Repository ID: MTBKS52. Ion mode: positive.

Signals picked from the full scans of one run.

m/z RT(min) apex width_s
159.964 6.09 1.6e1 5
331.090 6.10 3.3e1 4
671.205 6.10 3.2e1 6
111.982 6.10 2.6e1 7
169.977 6.10 1.9e1 6
115.967 6.10 1.9e1 6
154.995 6.11 3.8e1 6
629.129 6.12 3.2e1 5
331.081 6.12 3.2e1 8
690.215 6.13 5.9e1 7
325.110 6.13 1.6e1 4
111.986 6.15 3.0e1 6
241.880 6.16 1.5e1 4
130.967 6.19 6.0e1 43
796.271 6.21 2.4e1 4
100.510 6.21 2.0e1 12
761.216 6.22 1.9e1 4
177.056 6.23 1.6e1 5
100.507 6.24 2.0e1 9
797.276 6.24 1.3e1 2
115.964 6.27 2.0e1 20
599.179 6.29 2.9e1 4
201.008 6.29 1.8e1 3
185.985 6.29 1.6e1 5
169.981 6.30 1.9e1 6
509.145 6.31 2.2e1 3
689.207 6.32 6.4e1 7
161.129 6.32 2.7e1 5
669.180 6.33 4.1e1 4
179.141 6.33 6.1e1 5
112.015 6.33 3.6e1 28
102.092 6.33 3.6e1 10
481.308 6.35 3.9e1 7
159.968 6.36 1.4e1 5
111.981 6.37 2.2e1 9
824.292 6.38 4.8e1 5
806.693 6.38 4.5e1 6
1579.475 6.38 3.8e1 6
574.160 6.38 2.3e1 5
479.140 6.38 1.8e1 4
417.580 6.38 1.7e1 4
779.228 6.38 6.0e1 6
177.056 6.38 6.0e1 7
1580.451 6.38 4.3e1 3
110.017 6.38 2.9e1 17
725.208 6.38 1.9e1 5
241.887 6.38 1.7e1 2
1195.795 6.39 2.1e1 5
182.980 6.40 2.8e1 4
817.196 6.41 4.8e1 5
727.193 6.41 2.5e1 4
656.105 6.41 1.7e1 6
195.140 6.41 1.7e1 5
600.335 6.41 1.5e1 3
810.262 6.42 5.9e1 3
817.183 6.42 5.6e1 4
417.081 6.42 4.6e1 7
547.285 6.42 4.6e1 6
1541.432 6.42 1.9e1 5
1335.384 6.42 1.6e1 3
832.152 6.43 6.4e1 5
1539.448 6.43 5.8e1 5
807.696 6.43 5.1e1 6
1540.477 6.43 5.1e1 3
824.306 6.43 3.6e1 4
102.089 6.43 2.2e1 9
281.230 6.43 2.0e1 8
803.219 6.44 4.9e1 2
1574.504 6.44 4.9e1 5
858.273 6.44 4.2e1 4
1196.306 6.44 3.2e1 2
879.154 6.44 3.0e1 6
185.982 6.44 1.6e1 3
659.113 6.44 2.7e1 3
420.091 6.45 1.8e1 4
749.243 6.46 1.9e1 3
419.095 6.47 5.7e1 5
115.968 6.48 2.4e1 13
114.974 6.48 1.4e1 2
154.997 6.49 3.9e1 12
112.017 6.49 3.3e1 11
182.982 6.49 2.9e1 6
171.996 6.49 1.4e1 3
111.979 6.53 2.0e1 4
115.963 6.54 2.6e1 4
1048.203 6.55 1.3e1 3
130.968 6.58 5.8e1 4
800.298 6.58 2.8e1 6
111.984 6.60 3.1e1 10
159.965 6.60 1.4e1 3
315.233 6.61 2.0e1 4
111.520 6.61 1.7e1 15
729.365 6.64 1.5e1 8
801.274 6.65 1.8e1 5
550.295 6.66 1.3e1 5
549.303 6.66 3.8e1 6
169.978 6.66 2.5e1 14
241.879 6.66 1.5e1 6
800.281 6.67 2.3e1 6
171.990 6.67 1.8e1 5
171.996 6.68 1.6e1 11
115.963 6.69 2.1e1 9
100.508 6.72 2.4e1 31
114.971 6.72 1.5e1 11
838.285 6.72 1.5e1 5
557.166 6.73 3.0e1 5
182.981 6.75 3.4e1 5
111.978 6.77 2.3e1 3
112.016 6.78 3.9e1 17
102.092 6.78 2.7e1 10
821.228 6.79 1.3e1 5
241.882 6.81 1.7e1 4
117.956 6.81 1.3e1 4
184.982 6.82 1.4e1 5
169.975 6.84 2.4e1 4
241.887 6.87 1.6e1 5
128.950 6.88 5.6e1 5
154.996 6.88 3.9e1 6
143.961 6.88 1.6e1 4
102.091 6.89 2.3e1 7
599.171 6.91 2.6e1 6
100.507 6.91 2.2e1 7
114.967 6.92 1.3e1 4
115.963 6.93 2.5e1 5
169.980 6.94 2.0e1 8
599.303 6.95 4.4e1 4
115.967 6.96 2.5e1 10
182.983 6.97 3.1e1 10
142.959 6.97 1.4e1 7
185.983 6.98 1.5e1 8
186.955 7.01 4.5e1 6
110.019 7.02 2.9e1 27
102.093 7.03 2.4e1 7
599.307 7.04 4.7e1 4
111.982 7.04 2.8e1 14
184.987 7.04 1.7e1 6
171.991 7.04 1.4e1 6
714.060 7.04 1.4e1 2
497.145 7.06 3.0e1 6
128.952 7.07 6.7e1 93
333.084 7.08 2.0e1 6
365.138 7.10 5.7e1 7
712.215 7.10 4.8e1 5
213.149 7.10 3.0e1 4
362.143 7.10 1.8e1 3
765.287 7.10 1.6e1 3
294.214 7.11 6.6e1 4
387.151 7.11 3.4e1 9
177.130 7.11 3.3e1 5
679.444 7.11 2.2e1 5
692.356 7.11 1.5e1 3
277.212 7.11 1.5e1 4
386.155 7.11 1.4e1 5
366.146 7.11 1.3e1 4
352.221 7.12 5.3e1 3
235.170 7.12 3.2e1 4
594.284 7.12 2.3e1 5
135.119 7.12 1.9e1 8
257.188 7.13 3.3e1 5
382.156 7.13 1.7e1 4
277.202 7.15 2.0e1 6
505.347 7.15 2.1e1 5
111.986 7.15 1.8e1 5
384.150 7.16 3.6e1 9
603.416 7.16 1.9e1 6
706.372 7.16 1.4e1 6
360.276 7.18 5.0e1 5
301.069 7.18 2.2e1 5
1091.498 7.18 1.9e1 3
475.333 7.18 1.4e1 2
139.992 7.19 2.0e1 3
505.357 7.20 2.8e1 4
177.127 7.20 4.4e1 10
159.117 7.20 3.8e1 11
311.227 7.20 3.7e1 4
367.188 7.20 3.3e1 6
661.285 7.20 2.9e1 6
346.259 7.20 2.7e1 9
307.084 7.21 5.8e1 5
352.224 7.21 5.5e1 6
708.373 7.21 3.4e1 6
384.160 7.21 3.3e1 4
133.102 7.21 3.0e1 10
196.142 7.21 2.9e1 10
1091.518 7.21 2.3e1 5
424.158 7.21 2.3e1 6
135.115 7.21 2.2e1 5
167.141 7.21 2.2e1 5
676.204 7.21 1.7e1 4
659.142 7.21 1.5e1 5
235.172 7.22 3.1e1 4
497.145 7.24 3.6e1 10
112.016 7.26 4.8e1 29
154.997 7.26 3.5e1 5
169.977 7.26 2.2e1 21
139.987 7.27 1.9e1 4
186.956 7.28 4.1e1 8
184.977 7.28 1.5e1 5
201.008 7.29 2.2e1 5
115.963 7.30 2.2e1 3
